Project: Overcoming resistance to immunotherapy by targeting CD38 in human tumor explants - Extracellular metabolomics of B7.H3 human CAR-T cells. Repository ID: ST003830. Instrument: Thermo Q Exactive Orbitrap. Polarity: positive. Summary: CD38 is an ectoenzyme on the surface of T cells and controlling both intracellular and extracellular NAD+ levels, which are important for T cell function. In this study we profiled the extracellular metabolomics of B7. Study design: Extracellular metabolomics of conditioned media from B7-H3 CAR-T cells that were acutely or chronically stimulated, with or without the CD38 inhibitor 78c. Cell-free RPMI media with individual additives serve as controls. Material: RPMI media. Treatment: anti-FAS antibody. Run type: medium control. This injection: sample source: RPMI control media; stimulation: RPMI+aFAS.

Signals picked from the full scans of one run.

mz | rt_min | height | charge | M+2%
117.085 | 4.46 | 4.1e6 | - | -
112.087 | 4.49 | 4.7e6 | - | -
83.060 | 4.49 | 4.1e6 | - | -
115.087 | 4.49 | 4.0e6 | - | -
466.176 | 4.51 | 3.8e7 | 1 | 4
218.139 | 4.51 | 3.4e7 | - | -
180.077 | 4.53 | 5.1e6 | - | -
358.154 | 4.53 | 4.1e6 | 1 | -
198.088 | 4.55 | 1.3e8 | 1 | -
117.085 | 4.55 | 2.7e7 | - | -
114.062 | 4.55 | 5.1e6 | - | -
219.142 | 4.57 | 3.7e6 | 1 | -
114.063 | 4.59 | 8.1e6 | - | -
114.070 | 4.61 | 8.7e6 | 1 | 12
115.063 | 4.63 | 1.3e7 | 1 | -
114.066 | 4.65 | 1.1e9 | 1 | -
227.125 | 4.65 | 8.2e7 | 1 | -
115.070 | 4.65 | 5.0e7 | 1 | -
117.085 | 4.65 | 3.3e7 | 1 | -
136.048 | 4.65 | 5.3e6 | 1 | -
311.146 | 4.65 | 4.4e6 | 1 | -
230.144 | 4.65 | 4.3e6 | 1 | -
115.063 | 4.67 | 1.1e7 | 1 | -
73.076 | 4.67 | 3.7e6 | - | -
422.186 | 4.67 | 3.6e6 | - | -
121.084 | 4.69 | 8.5e6 | - | -
138.066 | 4.69 | 6.0e6 | - | -
103.054 | 4.72 | 1.1e7 | - | -
289.055 | 4.74 | 1.9e7 | 1 | 2
118.065 | 4.74 | 9.2e6 | - | -
310.130 | 4.78 | 1.1e7 | - | -
83.060 | 4.78 | 4.4e6 | - | -
245.095 | 4.80 | 1.5e7 | - | -
454.135 | 4.80 | 7.0e6 | 1 | -
129.105 | 4.82 | 3.9e7 | - | -
410.175 | 4.82 | 4.9e6 | - | -
120.076 | 4.82 | 3.7e6 | - | -
118.065 | 4.84 | 1.8e7 | - | -
131.049 | 4.86 | 6.5e6 | - | -
229.155 | 4.86 | 5.8e6 | 1 | -
